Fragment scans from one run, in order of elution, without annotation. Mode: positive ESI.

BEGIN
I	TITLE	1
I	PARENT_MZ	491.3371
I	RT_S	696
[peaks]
138.1455 39
149.0516 34
182.1567 25
215.0546 30
238.0394 37
250.1538 43
267.0863 30
379.2071 39
412.2260 36
488.3706 25
488.4875 30
489.3635 55
491.3326 1000
END

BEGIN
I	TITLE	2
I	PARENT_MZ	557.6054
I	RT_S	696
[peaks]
109.1012 577
111.1453 219
137.1337 354
139.1501 248
179.0316 285
183.1193 237
195.0682 500
209.1150 226
209.1486 226
237.1100 1000
238.1137 292
239.2776 230
255.1290 471
291.2967 219
305.3718 219
311.2209 215
333.2041 292
555.3876 733
END

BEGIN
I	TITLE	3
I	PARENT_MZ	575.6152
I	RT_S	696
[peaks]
111.1328 363
125.1405 388
135.1211 388
165.1632 488
168.1017 513
174.0401 369
179.0289 369
179.1823 456
371.2064 475
465.2341 425
466.2456 500
535.3249 507
555.3841 381
557.0101 388
557.5960 1000
558.6080 782
572.3968 575
573.4096 419
END

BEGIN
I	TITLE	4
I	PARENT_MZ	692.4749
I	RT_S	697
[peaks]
210.0780 60
211.0620 62
228.0848 74
284.1497 150
302.1587 62
340.2152 57
408.2013 83
450.2818 93
468.2168 72
520.3252 162
551.5041 261
552.5046 131
580.3369 89
632.4496 156
633.4584 72
690.4429 85
690.5160 72
692.4684 1000
END

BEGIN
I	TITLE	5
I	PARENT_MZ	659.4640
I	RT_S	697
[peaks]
223.1444 102
269.1493 94
274.1440 69
333.1406 128
334.1281 107
353.2072 62
381.2733 80
417.2751 105
443.3234 56
465.3344 52
487.3125 52
547.3324 87
548.3404 52
577.4551 54
599.4407 75
600.4346 51
657.3105 63
659.4616 1000
END

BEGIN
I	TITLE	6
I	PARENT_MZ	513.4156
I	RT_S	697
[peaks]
121.1067 18
177.1364 18
366.8920 20
413.2696 55
440.9759 18
449.3902 18
493.4391 14
511.3629 147
513.4124 1000
END

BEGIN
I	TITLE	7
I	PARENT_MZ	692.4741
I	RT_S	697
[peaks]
211.0603 138
228.0830 84
284.1455 86
340.2055 75
408.2018 76
424.3427 81
478.2716 81
498.3367 104
499.3631 75
520.3237 198
521.3285 103
551.5059 313
580.3440 129
632.4447 268
633.4493 204
689.5630 74
690.5141 97
692.4678 1000
END

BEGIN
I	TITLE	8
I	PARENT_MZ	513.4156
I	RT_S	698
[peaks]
121.1011 14
189.1293 12
425.3839 17
510.8591 16
511.3585 112
511.4526 23
511.5111 24
513.4114 1000
END

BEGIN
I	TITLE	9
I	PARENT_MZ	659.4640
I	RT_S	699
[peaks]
223.1447 130
224.1445 49
269.1526 77
306.2049 49
333.1443 86
357.2506 78
417.2700 110
435.2048 46
465.3299 52
487.3198 49
547.3323 100
548.3273 50
563.5060 48
578.4682 44
599.4356 125
600.4330 65
657.4360 43
659.4589 1000
END

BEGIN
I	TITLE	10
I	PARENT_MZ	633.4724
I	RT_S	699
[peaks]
163.0756 51
223.1439 116
235.0967 56
243.9548 50
251.1421 54
311.1617 105
353.2191 65
363.2626 76
423.2865 126
424.2989 109
476.3728 53
561.2847 105
562.2919 57
562.3094 85
577.4572 108
578.4650 95
631.4539 89
633.4678 1000
END

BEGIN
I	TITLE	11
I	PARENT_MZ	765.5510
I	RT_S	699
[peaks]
219.1000 53
237.1055 75
251.2367 113
265.2627 70
266.1144 54
283.1232 99
302.2928 56
339.1656 57
340.0245 75
388.2400 60
568.5143 64
586.5442 62
591.5330 85
646.4253 67
705.4646 109
763.4644 198
763.5300 89
765.5447 1000
END

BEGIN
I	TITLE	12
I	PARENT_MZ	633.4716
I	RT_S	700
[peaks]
173.0995 48
205.1420 41
223.1464 119
251.1346 45
252.1139 44
269.1491 55
285.1121 66
285.1457 45
381.2677 88
423.2774 93
513.3661 46
520.2912 81
561.2880 56
577.4542 197
578.9544 49
630.4271 69
631.4355 41
633.4694 1000
END

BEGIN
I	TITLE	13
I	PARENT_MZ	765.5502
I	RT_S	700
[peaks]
146.1243 58
181.0999 52
195.0036 67
217.0779 52
263.0900 70
264.2758 54
265.1075 81
282.2854 56
283.1194 62
335.2192 60
339.1796 58
467.3828 52
483.3435 54
550.5220 49
575.4977 78
761.5869 54
763.4572 292
765.5460 1000
END

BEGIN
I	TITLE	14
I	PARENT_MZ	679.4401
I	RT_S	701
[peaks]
127.0366 51
194.0876 52
207.0997 91
233.0791 70
234.0855 74
237.0802 59
239.0938 80
261.0746 106
279.0862 106
317.1503 58
505.2765 59
561.3326 55
565.2931 51
617.4021 139
619.4115 74
677.4259 632
677.4934 1000
679.4360 311
END

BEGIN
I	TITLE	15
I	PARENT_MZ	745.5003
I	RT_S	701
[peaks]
195.0071 131
249.1598 170
318.1678 116
379.2180 422
469.3328 97
469.3931 104
491.3486 314
551.3579 149
575.5057 97
576.5037 199
603.5295 448
604.5327 335
663.4957 158
685.4739 486
686.4779 200
688.4813 97
743.4783 97
745.4982 1000
END

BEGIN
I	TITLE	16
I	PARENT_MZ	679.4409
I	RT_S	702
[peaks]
165.0959 34
193.0842 57
215.0789 37
221.0859 67
239.0897 64
243.0627 34
251.0914 66
261.0764 58
271.1615 39
279.0842 59
280.0903 37
293.1625 37
505.2791 48
617.3955 40
677.4254 416
677.4955 1000
677.5853 45
679.4340 198
END

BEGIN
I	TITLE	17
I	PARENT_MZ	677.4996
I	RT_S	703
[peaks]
146.1138 25
156.0755 25
187.0876 29
193.0887 33
205.0867 41
233.0807 30
237.0730 38
239.0879 25
240.0968 34
241.0963 28
251.0935 31
261.0714 49
477.3156 25
505.2793 38
562.3364 35
674.4595 87
675.4653 38
677.4955 1000
END

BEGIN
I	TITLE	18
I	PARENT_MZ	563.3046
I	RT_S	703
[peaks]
419.2166 24
433.2043 26
434.2468 62
435.2516 85
436.2581 43
447.2161 106
448.2217 30
461.2339 85
462.2370 47
506.2262 24
517.2561 31
520.2849 26
535.2748 98
536.2812 36
537.2767 37
561.2902 24
561.4021 40
563.3012 1000
END

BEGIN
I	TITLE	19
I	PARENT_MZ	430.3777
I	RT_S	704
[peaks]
123.1176 223
135.0843 124
135.1180 149
147.0926 119
159.1127 149
161.0915 175
175.1164 111
197.1357 111
251.1764 114
262.0916 167
271.2060 122
393.3563 99
411.3601 294
412.3648 139
427.3009 175
427.3672 114
428.3098 223
430.3732 1000
END

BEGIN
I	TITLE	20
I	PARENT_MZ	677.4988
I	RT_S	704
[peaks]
175.0714 24
193.0840 37
199.0919 25
219.0641 26
233.0822 25
237.0779 79
239.0927 56
279.0855 34
287.1503 24
298.1038 24
305.1739 22
505.2743 21
577.5091 22
617.3967 28
674.4589 42
675.4608 73
675.5299 28
677.4965 1000
END

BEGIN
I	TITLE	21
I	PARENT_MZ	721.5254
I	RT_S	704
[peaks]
109.1009 31
149.1293 26
230.1134 22
239.2361 38
265.2531 23
295.1270 22
313.2711 33
462.2974 26
549.4913 30
550.5202 27
577.5193 218
578.5187 111
579.5285 41
717.5679 28
718.5358 66
719.4678 79
719.5349 65
721.5204 1000
END

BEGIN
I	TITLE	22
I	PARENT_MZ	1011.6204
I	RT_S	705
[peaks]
219.1740 48
377.2067 55
378.2024 36
463.9495 64
488.1964 38
503.2238 36
576.5118 65
591.3969 54
593.2792 48
667.3371 36
674.1836 51
748.3892 63
823.5265 57
994.7009 36
1006.6600 73
1007.6544 38
1011.6133 1000
END

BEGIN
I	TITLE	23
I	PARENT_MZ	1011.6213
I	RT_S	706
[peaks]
219.1763 135
389.1429 73
415.1656 53
468.2604 78
590.4392 49
591.3878 54
592.4175 59
659.4596 53
783.0422 54
1007.6351 79
1009.5687 96
1009.6186 72
1011.6137 1000
END

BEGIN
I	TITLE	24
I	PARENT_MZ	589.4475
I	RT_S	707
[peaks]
156.0768 28
177.0890 63
193.1179 33
211.0579 34
213.0762 37
359.2169 34
361.2350 52
420.2270 73
441.3173 33
449.2705 31
479.2609 59
488.2198 30
503.2435 418
504.2474 94
535.3232 34
549.2845 193
587.4264 84
589.4438 1000
END

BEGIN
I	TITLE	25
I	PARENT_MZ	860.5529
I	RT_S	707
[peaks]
161.1182 76
275.1209 87
332.1829 85
333.1961 75
360.1798 88
378.1985 149
381.1496 73
418.1835 85
578.1704 77
626.4072 77
687.3881 76
740.5189 104
798.5106 83
800.5244 173
803.4789 124
813.5068 74
858.5348 325
860.5446 1000
END

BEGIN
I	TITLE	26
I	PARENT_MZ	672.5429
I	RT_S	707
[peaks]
207.0716 282
210.0719 398
237.0746 509
238.1439 319
239.0883 412
335.2205 435
341.0216 310
403.2243 403
529.3765 708
532.3746 333
575.4995 361
577.5136 639
611.4534 352
612.5081 338
655.5097 431
656.5283 444
669.4432 509
672.5402 1000
END

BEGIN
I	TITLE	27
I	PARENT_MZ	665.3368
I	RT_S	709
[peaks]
313.2772 107
400.9738 93
429.0887 106
503.2284 154
513.2297 91
535.2611 131
549.2792 182
550.2874 162
559.2652 609
560.2735 196
577.2775 132
578.2854 112
580.3053 91
587.2632 165
588.2627 167
619.2901 242
620.2889 165
665.3334 1000
END

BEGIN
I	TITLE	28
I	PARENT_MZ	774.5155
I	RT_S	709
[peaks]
231.0998 94
249.1130 204
282.2796 101
295.1182 273
306.1711 92
334.1642 201
351.1779 98
352.1758 99
600.5607 177
601.5507 124
602.3635 110
636.4756 96
658.4399 115
714.4897 318
714.5587 107
715.4941 120
772.5002 342
774.5122 1000
END

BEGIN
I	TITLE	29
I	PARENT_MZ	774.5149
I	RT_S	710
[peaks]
195.0010 92
249.1128 110
277.1084 259
295.1186 196
306.1689 85
334.1665 203
335.1734 130
603.5417 79
617.5419 85
662.3787 80
663.3891 82
712.4739 104
714.4843 194
715.4841 117
771.5008 109
772.3985 90
772.4984 351
774.5128 1000
END

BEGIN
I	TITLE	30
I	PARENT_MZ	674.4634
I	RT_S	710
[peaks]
193.0806 135
239.0907 107
248.1251 110
294.1344 177
295.1387 114
326.1572 92
335.2153 227
336.2259 99
361.2295 116
391.2846 254
417.2993 159
421.2539 177
477.3129 205
529.3741 97
575.5005 242
671.4689 110
672.5388 215
674.4605 1000
END

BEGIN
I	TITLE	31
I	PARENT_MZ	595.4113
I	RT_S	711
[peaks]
167.0729 65
195.0632 60
213.0761 198
249.0992 26
305.1745 24
369.1516 27
421.2580 94
481.2681 30
503.2428 48
504.2548 36
533.3779 81
550.2842 38
591.4525 26
592.3892 96
592.4591 82
593.1866 24
593.2691 86
593.4017 1000
END

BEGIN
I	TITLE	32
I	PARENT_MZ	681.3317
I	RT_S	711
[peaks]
503.2430 271
504.2445 96
505.2509 44
549.2855 256
550.2863 84
565.2814 44
575.2643 73
576.2740 50
593.2746 725
594.2764 287
595.2804 68
607.2929 44
635.2835 85
636.2867 41
677.4953 121
678.4976 194
679.4929 40
681.3292 1000
END

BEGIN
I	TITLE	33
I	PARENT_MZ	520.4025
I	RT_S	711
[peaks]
135.0810 47
149.0949 102
150.1018 46
163.1087 57
175.1097 44
181.1222 55
190.1240 82
191.1045 186
192.1113 75
232.1319 47
250.0876 41
250.1441 408
251.1488 129
278.1402 151
296.1509 84
408.2731 90
518.3745 67
520.3979 1000
END

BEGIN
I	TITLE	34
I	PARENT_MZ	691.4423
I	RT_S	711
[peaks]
205.0871 189
207.0999 68
223.0916 56
233.0799 131
251.0910 360
252.0961 56
269.1030 59
325.1617 89
407.1664 58
519.2919 123
520.2981 49
551.5002 89
552.4966 56
631.4171 95
632.4236 64
688.4764 118
689.4852 49
691.4400 1000
END

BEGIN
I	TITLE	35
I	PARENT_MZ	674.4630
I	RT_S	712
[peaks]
207.0930 142
294.1335 116
295.1344 99
335.2241 266
336.2177 191
361.2260 126
391.2747 242
421.2552 136
575.4944 220
576.5047 102
577.5056 126
593.2737 131
655.5266 112
656.5264 120
671.4499 107
672.4664 107
672.5419 249
674.4587 1000
END

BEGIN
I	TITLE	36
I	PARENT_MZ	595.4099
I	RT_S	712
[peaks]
149.0593 102
167.0693 129
177.0533 86
195.0684 120
213.0772 212
214.0779 108
305.1704 74
363.2555 158
421.2543 84
481.2820 92
533.3817 100
534.3759 126
591.4596 85
592.3911 395
592.4636 155
593.2724 71
593.4005 1000
595.4077 98
END

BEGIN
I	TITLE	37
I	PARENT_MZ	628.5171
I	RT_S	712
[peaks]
109.0978 455
200.1037 455
207.1000 364
236.1654 439
243.1308 432
243.1728 492
292.2320 356
354.2193 477
359.2050 614
365.8112 492
431.2471 341
485.3488 886
486.3598 780
547.3927 697
611.3152 371
611.4875 894
612.4935 485
628.5086 1000
END

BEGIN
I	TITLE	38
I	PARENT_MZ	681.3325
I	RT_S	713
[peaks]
199.0938 24
420.2282 27
503.2438 212
504.2473 69
549.2845 207
550.2879 61
575.2676 60
576.2679 38
593.2758 732
594.2780 327
595.2789 71
607.2861 36
635.2863 103
636.2897 28
677.4927 63
678.4957 128
679.4975 54
681.3267 1000
END

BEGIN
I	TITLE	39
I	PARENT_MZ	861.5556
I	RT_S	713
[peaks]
149.0605 121
163.1126 266
267.1235 115
415.1742 990
416.1769 234
471.2384 958
472.2407 300
527.3000 1000
528.3044 396
637.2993 303
638.3008 196
693.3625 683
694.3649 275
731.4125 264
732.4119 154
749.4242 517
750.4282 206
861.5511 156
END

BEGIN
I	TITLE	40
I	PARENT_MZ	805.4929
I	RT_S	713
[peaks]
163.1101 563
415.1768 1000
416.1707 301
471.2383 898
472.2420 282
527.2992 944
528.3045 277
563.2225 194
581.2349 355
619.2879 180
637.3022 448
638.3051 351
675.3508 213
693.3665 548
694.3684 259
731.4081 213
749.4256 175
805.5036 340
END

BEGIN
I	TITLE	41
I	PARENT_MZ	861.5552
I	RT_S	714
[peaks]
149.0598 162
163.1118 214
415.1754 978
416.1779 335
471.2386 1000
472.2401 260
527.3016 881
528.3038 369
563.2271 130
619.2918 115
637.2963 230
675.3503 169
693.3621 335
694.3646 137
731.4136 162
732.4194 119
749.4241 448
750.4278 135
END

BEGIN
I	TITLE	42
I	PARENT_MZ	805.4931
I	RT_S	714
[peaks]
107.0467 282
149.0600 335
163.1116 413
267.1192 303
415.1728 971
416.1782 295
471.2350 776
472.2436 392
527.3007 1000
528.3019 589
581.2361 448
619.2875 280
637.3046 749
638.3054 342
675.3624 258
693.3627 424
694.3666 218
805.5038 198
END

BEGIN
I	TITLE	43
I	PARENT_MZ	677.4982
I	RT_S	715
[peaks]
230.1172 61
243.1170 53
293.1774 71
294.1342 87
364.1926 50
417.2964 73
477.3094 99
503.2399 225
504.2531 61
521.2759 59
549.2855 238
550.2704 62
593.2733 729
594.2812 231
635.2805 65
674.4567 252
675.4604 121
677.4940 1000
END

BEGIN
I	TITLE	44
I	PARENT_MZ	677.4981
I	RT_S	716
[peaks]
165.0730 76
183.1344 64
293.1717 80
294.1267 77
322.2086 78
350.1885 69
391.2202 68
503.2437 220
505.2841 66
523.0276 66
529.4833 66
547.2720 70
549.2836 148
593.2736 576
594.2758 143
674.4581 488
675.4694 214
677.4931 1000
END

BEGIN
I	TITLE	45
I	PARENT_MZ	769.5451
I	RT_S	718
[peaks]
251.0955 227
270.1512 324
288.1640 205
306.1699 205
316.1510 216
334.1673 1000
390.2417 224
408.2607 197
421.2601 252
486.2821 294
542.3411 249
605.3982 266
693.5044 194
712.4725 247
713.4793 282
714.4905 820
766.5343 393
769.5356 792
END

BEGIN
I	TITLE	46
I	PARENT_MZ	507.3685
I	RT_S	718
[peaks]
137.1306 66
287.1572 44
315.1772 59
505.3502 222
507.3655 1000
END

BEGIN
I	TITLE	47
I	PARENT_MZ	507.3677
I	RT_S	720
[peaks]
207.1861 38
211.0599 27
395.2348 31
505.0941 24
505.3422 91
507.3640 1000
END

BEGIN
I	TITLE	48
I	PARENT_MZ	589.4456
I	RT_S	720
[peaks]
186.1340 50
193.0518 102
211.0694 67
307.2610 364
308.2668 80
324.2771 53
350.1957 59
361.2352 160
362.2419 55
363.2481 83
419.2403 113
510.3921 53
531.3580 67
579.2869 55
586.5209 63
587.4259 77
587.4722 90
589.4437 1000
END

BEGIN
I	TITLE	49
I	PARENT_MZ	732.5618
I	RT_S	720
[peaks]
146.1185 111
266.2843 216
267.2856 137
272.2580 278
284.2959 331
322.3145 96
520.5209 96
538.5195 488
539.5198 162
556.5290 1000
557.5322 308
562.3460 103
589.5157 161
591.5346 210
592.5411 98
714.5472 107
730.5303 104
732.5640 394
END

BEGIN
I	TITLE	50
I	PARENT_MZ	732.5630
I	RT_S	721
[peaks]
125.1317 104
146.1180 233
266.2849 255
272.2587 205
284.2938 366
285.2973 96
419.3596 102
521.5059 123
538.5179 624
539.5225 123
556.5290 1000
557.5291 306
563.5002 124
589.5216 188
591.5323 204
593.5256 114
730.5465 106
732.5639 629
END

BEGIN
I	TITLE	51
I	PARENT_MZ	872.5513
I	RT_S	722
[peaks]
124.0728 44
252.1866 42
280.1600 42
298.1767 44
326.1731 77
344.1870 119
372.1819 195
373.1819 57
390.1911 91
446.2527 49
731.5592 44
752.4984 82
753.5152 48
791.5743 46
812.5223 84
813.5491 133
814.5443 51
872.5492 1000
END

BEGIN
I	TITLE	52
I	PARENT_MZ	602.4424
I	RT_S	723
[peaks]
133.0644 77
161.0595 285
179.0709 211
189.0551 140
197.0816 69
207.0655 416
225.0758 1000
226.0794 135
299.1502 96
321.1295 87
411.2745 168
433.2568 379
490.3157 55
493.2774 144
545.3808 314
546.3826 64
600.4261 103
602.4392 410
END

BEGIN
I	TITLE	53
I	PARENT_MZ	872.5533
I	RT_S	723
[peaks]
298.1753 64
326.1751 164
328.1761 60
344.1855 105
345.1635 110
372.1751 145
390.1926 138
638.4059 61
700.3965 71
701.4711 58
753.5320 72
754.5057 56
760.4211 59
791.5864 71
812.5292 146
813.5568 122
814.5541 66
872.5453 1000
END

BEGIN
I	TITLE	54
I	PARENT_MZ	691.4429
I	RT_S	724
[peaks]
189.0900 70
205.0863 197
228.0849 60
233.0818 123
251.0925 459
252.0952 97
269.1028 71
290.1383 65
308.1467 67
551.5066 73
593.2710 90
628.4569 86
629.4561 104
631.4185 95
632.4282 62
688.4753 770
689.4789 343
691.4392 1000
END

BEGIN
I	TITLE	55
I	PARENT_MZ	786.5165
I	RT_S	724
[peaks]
272.1684 75
300.1585 94
301.1626 55
318.1691 100
319.1750 51
328.1582 81
346.1656 151
364.1777 76
545.3532 52
614.3616 57
666.4687 71
674.3803 67
705.5375 49
726.4960 163
727.5086 87
728.5137 53
784.5585 51
786.5112 1000
END

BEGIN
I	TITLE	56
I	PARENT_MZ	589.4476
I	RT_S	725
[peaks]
170.0957 7
223.1258 11
242.1627 8
249.1450 33
250.1486 9
263.1671 11
279.1599 15
332.2354 8
338.1203 9
343.2229 19
361.2351 142
362.2404 28
426.0570 8
571.4183 7
582.5264 8
586.4308 9
587.4196 27
589.4432 1000
END

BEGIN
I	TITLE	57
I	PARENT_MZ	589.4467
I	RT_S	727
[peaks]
225.0668 31
247.9126 31
249.1455 54
279.1524 47
286.1323 46
293.1418 32
311.1577 33
320.1785 31
350.1266 36
361.2375 90
362.2393 71
364.2531 47
518.2984 33
586.4156 27
587.2178 29
587.4272 90
587.5308 47
589.4423 1000
END

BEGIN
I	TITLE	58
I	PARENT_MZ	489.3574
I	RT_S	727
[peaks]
166.9886 57
231.1341 90
245.1208 78
279.1553 428
280.1544 62
390.3425 62
417.2035 82
447.3918 53
486.1629 98
487.3262 83
489.3550 1000
END

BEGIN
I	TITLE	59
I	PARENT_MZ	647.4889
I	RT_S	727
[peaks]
122.0979 73
137.0127 79
171.0099 62
243.1189 57
276.2082 70
311.3191 73
354.1800 55
388.9387 77
390.2477 63
549.4827 128
550.4871 149
551.5063 70
621.1529 59
644.5732 84
645.4416 66
645.4890 175
645.7964 95
647.4821 1000
END

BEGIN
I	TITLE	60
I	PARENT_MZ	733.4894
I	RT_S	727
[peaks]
205.0844 148
279.0879 270
449.2130 121
477.4977 91
507.2764 106
561.3378 122
562.3333 99
563.5016 146
589.5164 124
590.5248 93
591.5433 208
603.3458 88
618.4114 91
621.3570 103
673.4593 221
730.5193 256
731.5233 165
733.4843 1000
END

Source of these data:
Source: Cyanobacteria
Instrument: maXis
Preparation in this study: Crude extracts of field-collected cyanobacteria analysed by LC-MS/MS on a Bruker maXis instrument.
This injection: material: field-collected marine cyanobacteria crude extract; method: maXis LC-MS/MS
Title: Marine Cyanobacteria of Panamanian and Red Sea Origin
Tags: cyanobacteria
Repository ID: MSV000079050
